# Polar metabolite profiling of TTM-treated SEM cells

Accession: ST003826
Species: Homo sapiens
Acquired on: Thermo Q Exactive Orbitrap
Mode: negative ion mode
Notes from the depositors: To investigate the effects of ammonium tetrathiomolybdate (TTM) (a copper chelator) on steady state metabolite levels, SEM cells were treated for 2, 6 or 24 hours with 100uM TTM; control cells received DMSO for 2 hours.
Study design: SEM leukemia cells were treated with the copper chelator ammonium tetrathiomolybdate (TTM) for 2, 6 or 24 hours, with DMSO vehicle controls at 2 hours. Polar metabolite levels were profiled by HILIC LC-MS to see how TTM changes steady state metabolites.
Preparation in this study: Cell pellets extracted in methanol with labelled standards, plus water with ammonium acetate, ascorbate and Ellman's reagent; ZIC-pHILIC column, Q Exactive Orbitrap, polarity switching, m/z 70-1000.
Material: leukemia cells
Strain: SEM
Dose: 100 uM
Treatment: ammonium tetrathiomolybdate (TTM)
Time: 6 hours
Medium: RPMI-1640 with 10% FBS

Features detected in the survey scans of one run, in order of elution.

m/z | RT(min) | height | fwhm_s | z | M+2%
310.877 | 18.14 | 2.7e5 | 18 | - | -
350.870 | 18.16 | 2.3e5 | 16 | - | -
144.975 | 18.18 | 7.2e5 | 6 | - | -
169.098 | 18.22 | 2.2e5 | 369 | - | -
335.016 | 18.24 | 6.1e5 | 6 | - | -
257.981 | 18.24 | 4.3e5 | 7 | - | -
105.019 | 18.29 | 1.8e6 | 27 | - | -
106.041 | 18.31 | 1.4e6 | 6 | - | -
123.902 | 18.31 | 2.4e5 | 39 | - | -
122.036 | 18.31 | 2.4e5 | 7 | - | -
396.970 | 18.31 | 2.2e5 | 11 | - | -
96.988 | 18.33 | 2.1e6 | 6 | - | -
754.085 | 18.33 | 2.9e5 | 8 | - | -
219.968 | 18.33 | 2.5e5 | 17 | - | -
372.893 | 18.39 | 2.5e5 | 31 | - | -
102.990 | 18.43 | 4.6e5 | 30 | - | -
860.049 | 18.43 | 4.5e5 | 26 | - | -
82.974 | 18.43 | 4.0e5 | 8 | - | -
294.920 | 18.43 | 3.6e5 | 6 | - | -
99.043 | 18.43 | 2.4e5 | 16 | - | -
895.702 | 18.43 | 2.4e5 | 9 | - | -
838.393 | 18.43 | 2.2e5 | 13 | - | -
895.370 | 18.45 | 4.7e5 | 9 | - | -
162.950 | 18.45 | 4.3e5 | 11 | - | -
686.278 | 18.45 | 4.1e5 | 17 | - | -
590.814 | 18.45 | 2.5e5 | 20 | - | -
205.006 | 18.45 | 2.4e5 | 21 | - | -
860.717 | 18.45 | 2.2e5 | 13 | - | -
286.890 | 18.45 | 2.1e5 | 23 | - | -
222.926 | 18.45 | 2.1e5 | 9 | - | -
150.962 | 18.47 | 1.0e6 | 25 | - | -
246.942 | 18.47 | 7.9e5 | 22 | - | -
950.688 | 18.47 | 4.7e5 | 28 | - | -
156.955 | 18.47 | 4.3e5 | 22 | - | -
228.916 | 18.47 | 4.3e5 | 8 | - | -
168.973 | 18.47 | 3.9e5 | 31 | - | -
191.950 | 18.47 | 2.3e5 | 17 | - | -
211.952 | 18.49 | 1.6e6 | 21 | - | -
162.953 | 18.49 | 1.0e6 | 12 | - | -
383.888 | 18.49 | 9.1e5 | 21 | - | -
164.978 | 18.49 | 8.1e5 | 23 | - | -
163.994 | 18.49 | 7.0e5 | 24 | - | -
286.924 | 18.49 | 5.7e5 | 9 | - | -
375.922 | 18.49 | 5.4e5 | 21 | - | -
199.955 | 18.49 | 4.6e5 | 21 | - | -
983.673 | 18.49 | 4.4e5 | 16 | - | -
294.889 | 18.49 | 3.9e5 | 22 | - | -
185.976 | 18.49 | 3.7e5 | 25 | - | -
944.024 | 18.49 | 3.3e5 | 13 | - | -
138.015 | 18.49 | 3.0e5 | 10 | - | -
131.968 | 18.49 | 2.9e5 | 18 | - | -
94.982 | 18.49 | 2.1e5 | 13 | - | -
204.970 | 18.51 | 3.5e6 | 23 | - | -
237.932 | 18.51 | 3.1e6 | 22 | - | -
256.926 | 18.51 | 2.9e6 | 24 | - | -
652.790 | 18.51 | 2.8e6 | 18 | - | -
685.777 | 18.51 | 2.8e6 | 17 | - | -
203.986 | 18.51 | 2.7e6 | 23 | - | -
270.942 | 18.51 | 2.6e6 | 22 | - | -
310.934 | 18.51 | 2.0e6 | 22 | - | -
362.891 | 18.51 | 1.9e6 | 20 | - | -
738.758 | 18.51 | 1.8e6 | 17 | - | -
771.746 | 18.51 | 1.6e6 | 17 | - | -
449.860 | 18.51 | 1.6e6 | 17 | - | -
187.955 | 18.51 | 1.5e6 | 23 | 1 | -
293.919 | 18.51 | 1.4e6 | 21 | - | -
877.710 | 18.51 | 1.3e6 | 15 | - | -
416.899 | 18.51 | 1.3e6 | 21 | - | -
489.852 | 18.51 | 1.2e6 | 18 | - | -
359.891 | 18.51 | 1.2e6 | 22 | - | -
468.855 | 18.51 | 1.0e6 | 20 | - | -
825.730 | 18.51 | 1.0e6 | 18 | - | -
368.884 | 18.51 | 9.7e5 | 20 | - | -
171.102 | 18.51 | 8.4e5 | 5 | - | -
560.316 | 18.51 | 7.1e5 | 13 | 2 | -
548.827 | 18.51 | 6.6e5 | 5 | - | -
82.975 | 18.51 | 6.3e5 | 11 | - | -
84.991 | 18.51 | 6.2e5 | 31 | - | -
666.280 | 18.51 | 6.0e5 | 10 | - | -
613.299 | 18.51 | 5.9e5 | 8 | - | -
180.960 | 18.51 | 5.5e5 | 17 | - | -
739.259 | 18.51 | 5.4e5 | 14 | - | -
772.247 | 18.51 | 5.0e5 | 21 | - | -
481.886 | 18.51 | 3.9e5 | 18 | - | -
416.946 | 18.51 | 3.7e5 | 17 | - | -
595.816 | 18.51 | 3.7e5 | 15 | - | -
244.963 | 18.51 | 3.4e5 | 23 | - | -
692.783 | 18.51 | 3.3e5 | 17 | - | -
508.849 | 18.51 | 2.8e5 | 8 | - | -
792.242 | 18.51 | 2.8e5 | 25 | - | -
318.951 | 18.51 | 2.7e5 | 15 | - | -
345.911 | 18.51 | 2.3e5 | 17 | - | -
845.226 | 18.51 | 2.2e5 | 24 | - | -
633.795 | 18.51 | 2.1e5 | 24 | - | -
272.921 | 18.52 | 3.5e6 | 25 | - | -
190.955 | 18.52 | 3.4e6 | 25 | - | -
665.779 | 18.52 | 2.8e6 | 17 | 1 | -
348.387 | 18.52 | 1.9e6 | 18 | 2 | -
401.369 | 18.52 | 1.9e6 | 16 | - | -
758.756 | 18.52 | 1.7e6 | 16 | 1 | 12
376.906 | 18.52 | 1.7e6 | 20 | - | -
402.883 | 18.52 | 1.5e6 | 18 | - | -
908.709 | 18.52 | 1.4e6 | 16 | - | -
253.926 | 18.52 | 1.2e6 | 18 | - | -
399.883 | 18.52 | 9.7e5 | 17 | - | -
482.870 | 18.52 | 8.5e5 | 20 | - | -
230.947 | 18.52 | 6.6e5 | 22 | - | -
465.855 | 18.52 | 5.0e5 | 16 | - | -
683.442 | 18.52 | 4.2e5 | 13 | - | -
522.862 | 18.52 | 3.9e5 | 21 | - | -
873.380 | 18.52 | 3.5e5 | 29 | - | -
588.835 | 18.52 | 3.2e5 | 16 | - | -
767.416 | 18.52 | 3.2e5 | 15 | - | -
266.928 | 18.52 | 2.9e5 | 40 | - | -
138.999 | 18.52 | 2.8e5 | 16 | - | -
878.211 | 18.52 | 2.7e5 | 22 | - | -
411.883 | 18.52 | 2.2e5 | 16 | - | -
791.742 | 18.54 | 1.5e6 | 18 | - | -
124.001 | 18.54 | 1.5e6 | 31 | - | -
864.720 | 18.54 | 8.1e5 | 14 | - | -
100.987 | 18.54 | 5.8e5 | 20 | - | -
182.988 | 18.54 | 5.0e5 | 29 | - | -
970.685 | 18.54 | 4.7e5 | 11 | - | -
243.978 | 18.54 | 4.6e5 | 23 | - | -
378.885 | 18.54 | 4.4e5 | 22 | - | -
91.639 | 18.54 | 2.7e5 | 18 | - | -
707.771 | 18.54 | 2.5e5 | 15 | - | -
91.637 | 18.54 | 2.1e5 | 21 | - | -
559.814 | 18.56 | 3.1e6 | 20 | 1 | -
897.706 | 18.56 | 1.3e6 | 14 | - | -
442.864 | 18.56 | 1.1e6 | 18 | - | -
844.725 | 18.56 | 1.0e6 | 20 | - | -
227.947 | 18.56 | 9.0e5 | 23 | - | -
526.827 | 18.56 | 8.4e5 | 14 | - | -
134.973 | 18.56 | 8.3e5 | 28 | - | -
182.004 | 18.56 | 6.1e5 | 14 | - | -
295.405 | 18.56 | 5.8e5 | 17 | - | -
294.886 | 18.56 | 5.1e5 | 23 | - | -
101.989 | 18.56 | 5.0e5 | 30 | - | -
719.263 | 18.56 | 4.7e5 | 17 | 2 | -
334.917 | 18.56 | 4.5e5 | 22 | - | -
789.405 | 18.56 | 3.9e5 | 11 | - | -
147.963 | 18.56 | 3.6e5 | 22 | - | -
356.904 | 18.56 | 3.6e5 | 24 | - | -
580.312 | 18.56 | 3.1e5 | 16 | 2 | -
225.968 | 18.56 | 2.6e5 | 21 | - | -
173.957 | 18.56 | 2.6e5 | 22 | - | -
174.954 | 18.56 | 2.1e5 | 17 | - | -
384.875 | 18.56 | 2.1e5 | 35 | - | -
632.793 | 18.58 | 3.3e6 | 16 | - | -
309.950 | 18.58 | 2.9e6 | 21 | - | -
314.899 | 18.58 | 2.1e6 | 18 | - | -
484.849 | 18.58 | 1.8e6 | 18 | - | -
579.810 | 18.58 | 1.6e6 | 17 | 1 | -
334.888 | 18.58 | 1.2e6 | 17 | - | -
228.919 | 18.58 | 1.0e6 | 26 | - | -
480.852 | 18.58 | 9.4e5 | 21 | - | -
555.825 | 18.58 | 7.6e5 | 17 | - | -
167.960 | 18.58 | 6.9e5 | 26 | - | -
931.693 | 18.58 | 6.7e5 | 17 | 1 | -
400.840 | 18.58 | 6.4e5 | 20 | - | -
334.875 | 18.58 | 6.1e5 | 22 | - | -
400.845 | 18.58 | 5.6e5 | 14 | - | -
508.834 | 18.58 | 5.4e5 | 20 | - | -
826.731 | 18.58 | 4.5e5 | 17 | - | -
633.295 | 18.58 | 4.5e5 | 17 | - | -
188.930 | 18.58 | 3.7e5 | 15 | - | -
180.926 | 18.58 | 3.4e5 | 25 | - | -
213.971 | 18.58 | 2.9e5 | 16 | - | -
772.749 | 18.58 | 2.6e5 | 30 | - | -
246.897 | 18.58 | 2.4e5 | 23 | - | -
296.919 | 18.60 | 2.1e6 | 22 | - | -
230.935 | 18.60 | 1.9e6 | 26 | - | -
368.383 | 18.60 | 1.9e6 | 17 | - | -
453.849 | 18.60 | 1.5e6 | 18 | - | -
802.742 | 18.60 | 7.6e5 | 17 | - | -
162.965 | 18.60 | 6.7e5 | 14 | - | -
154.947 | 18.60 | 5.7e5 | 14 | - | -
654.789 | 18.60 | 4.7e5 | 20 | - | -
838.060 | 18.60 | 4.3e5 | 23 | - | -
305.919 | 18.60 | 3.1e5 | 22 | - | -
408.883 | 18.60 | 3.1e5 | 11 | - | -
653.793 | 18.60 | 2.8e5 | 18 | - | -
228.943 | 18.62 | 7.9e5 | 10 | - | -
547.826 | 18.62 | 7.3e5 | 20 | - | -
228.915 | 18.62 | 4.1e5 | 7 | - | -
100.001 | 18.62 | 3.9e5 | 16 | - | -
226.017 | 18.62 | 3.6e5 | 52 | - | -
99.006 | 18.62 | 3.5e5 | 24 | - | -
165.973 | 18.62 | 3.2e5 | 17 | - | -
122.972 | 18.62 | 3.2e5 | 13 | - | -
686.779 | 18.62 | 3.1e5 | 20 | - | -
306.921 | 18.62 | 2.9e5 | 33 | - | -
574.819 | 18.64 | 3.2e5 | 17 | - | -
200.957 | 18.64 | 2.7e5 | 45 | - | -
825.227 | 18.64 | 2.3e5 | 24 | - | -
505.847 | 18.64 | 2.1e5 | 16 | - | -
232.924 | 18.66 | 8.6e5 | 24 | - | -
106.996 | 18.66 | 8.6e5 | 5 | - | -
168.961 | 18.66 | 4.4e5 | 23 | - | -
188.932 | 18.66 | 2.7e5 | 10 | - | -
416.946 | 18.66 | 2.3e5 | 9 | - | -
219.968 | 18.66 | 2.2e5 | 7 | - | -
188.930 | 18.70 | 2.7e5 | 10 | - | -
122.963 | 18.70 | 2.6e5 | 9 | - | -
82.975 | 18.72 | 3.7e5 | 8 | - | -
162.968 | 18.81 | 5.4e5 | 29 | - | -
135.030 | 18.83 | 2.5e6 | 7 | - | -
726.749 | 18.83 | 2.9e5 | 6 | - | -
408.854 | 18.85 | 8.8e5 | 13 | - | -
106.041 | 18.85 | 5.4e5 | 22 | - | -
746.745 | 18.85 | 4.2e5 | 7 | - | -
640.780 | 18.85 | 4.1e5 | 9 | - | -
673.768 | 18.85 | 4.1e5 | 8 | - | -
620.784 | 18.85 | 3.5e5 | 8 | - | -
946.667 | 18.85 | 3.3e5 | 7 | - | -
693.763 | 18.85 | 3.0e5 | 7 | - | -
567.801 | 18.85 | 2.8e5 | 9 | - | -
779.733 | 18.85 | 2.7e5 | 6 | - | -
852.710 | 18.85 | 2.7e5 | 6 | - | -
587.796 | 18.85 | 2.3e5 | 8 | - | -
799.728 | 18.85 | 2.2e5 | 6 | - | -
832.713 | 18.85 | 2.2e5 | 7 | - | -
456.834 | 18.87 | 1.8e6 | 14 | 1 | -
375.869 | 18.87 | 5.8e5 | 13 | 1 | -
840.702 | 18.87 | 4.6e5 | 9 | 1 | -
734.736 | 18.87 | 4.3e5 | 10 | - | -
99.009 | 18.87 | 2.3e5 | 71 | - | -
522.805 | 18.89 | 1.1e6 | 13 | - | -
628.771 | 18.89 | 6.9e5 | 10 | 1 | 8
355.872 | 18.91 | 7.1e5 | 12 | - | -
562.799 | 18.91 | 5.8e5 | 14 | - | -
701.749 | 18.91 | 2.3e5 | 9 | - | -
359.870 | 18.93 | 3.0e5 | 13 | - | -
644.745 | 18.95 | 4.1e5 | 13 | 1 | -
750.712 | 18.95 | 3.8e5 | 8 | - | -
856.676 | 18.95 | 3.7e5 | 8 | - | -
363.859 | 18.95 | 3.3e5 | 12 | - | -
383.856 | 18.95 | 3.0e5 | 7 | - | -
284.898 | 18.97 | 6.8e5 | 19 | - | -
293.898 | 18.97 | 4.9e5 | 20 | - | -
288.895 | 18.97 | 4.7e5 | 19 | - | -
424.828 | 18.97 | 3.7e5 | 14 | - | -
253.905 | 18.97 | 2.9e5 | 20 | - | -
285.932 | 18.97 | 2.7e5 | 23 | - | -
872.650 | 18.97 | 2.3e5 | 11 | - | -
80.012 | 18.99 | 3.1e6 | 16 | - | -
472.808 | 18.99 | 9.6e5 | 22 | - | -
578.773 | 18.99 | 3.5e5 | 14 | - | -
83.025 | 18.99 | 2.5e5 | 13 | - | -
432.815 | 19.01 | 2.1e6 | 22 | - | -
538.779 | 19.01 | 6.4e5 | 16 | - | -
660.719 | 19.01 | 3.5e5 | 15 | - | -
766.686 | 19.01 | 3.0e5 | 11 | - | -
371.846 | 19.01 | 2.3e5 | 13 | - | -
366.844 | 19.03 | 2.9e6 | 22 | 1 | 13
246.903 | 19.03 | 9.7e5 | 19 | - | -
245.909 | 19.03 | 3.3e5 | 21 | - | -
434.813 | 19.03 | 3.2e5 | 18 | - | -
220.944 | 19.03 | 2.5e5 | 22 | - | -
95.986 | 19.05 | 3.3e6 | 9 | - | -
206.911 | 19.05 | 1.0e6 | 22 | - | -
554.754 | 19.05 | 5.7e5 | 27 | - | -
594.746 | 19.05 | 2.8e5 | 20 | - | -
440.802 | 19.05 | 2.2e5 | 31 | - | -
488.782 | 19.06 | 7.0e5 | 24 | - | -
187.934 | 19.06 | 4.1e5 | 27 | - | -
532.771 | 19.06 | 2.1e5 | 20 | - | -
72.970 | 19.08 | 1.9e6 | 15 | - | -
382.818 | 19.08 | 1.5e6 | 19 | 1 | -
156.952 | 19.08 | 7.4e5 | 25 | - | -
205.916 | 19.08 | 3.1e5 | 22 | - | -
320.843 | 19.08 | 2.8e5 | 16 | - | -
206.928 | 19.08 | 2.7e5 | 21 | - | -
448.789 | 19.10 | 1.3e6 | 26 | 1 | 21
200.942 | 19.10 | 1.2e6 | 23 | - | -
162.947 | 19.10 | 3.9e5 | 24 | - | -
570.728 | 19.10 | 3.7e5 | 28 | - | -
676.695 | 19.10 | 2.8e5 | 28 | 1 | -
269.879 | 19.10 | 2.7e5 | 15 | - | -
309.872 | 19.10 | 2.6e5 | 16 | - | -
342.825 | 19.12 | 2.2e6 | 18 | 1 | 20
276.853 | 19.12 | 2.0e6 | 15 | - | -
236.861 | 19.12 | 1.8e6 | 16 | 1 | 20
198.905 | 19.12 | 1.6e6 | 20 | - | -
194.908 | 19.12 | 1.1e6 | 18 | - | -
154.915 | 19.12 | 7.7e5 | 19 | - | -
161.957 | 19.12 | 5.8e5 | 21 | - | -
398.792 | 19.12 | 5.2e5 | 19 | - | -
358.799 | 19.12 | 5.0e5 | 16 | - | -
304.869 | 19.12 | 4.8e5 | 19 | - | -
140.939 | 19.12 | 4.5e5 | 25 | - | -
184.929 | 19.12 | 4.4e5 | 23 | - | -
119.001 | 19.12 | 4.0e5 | 21 | - | -
504.755 | 19.12 | 3.8e5 | 24 | - | -
141.973 | 19.12 | 3.5e5 | 25 | - | -
97.984 | 19.12 | 3.3e5 | 24 | - | -
200.903 | 19.12 | 2.4e5 | 18 | - | -
292.827 | 19.12 | 2.4e5 | 12 | - | -
464.763 | 19.14 | 6.3e5 | 20 | - | -
278.851 | 19.14 | 4.0e5 | 16 | - | -
384.815 | 19.16 | 3.3e5 | 22 | - | -
135.030 | 19.32 | 3.5e6 | 31 | - | -
99.009 | 19.46 | 2.3e5 | 10 | - | -
172.958 | 19.96 | 2.8e6 | 24 | - | -
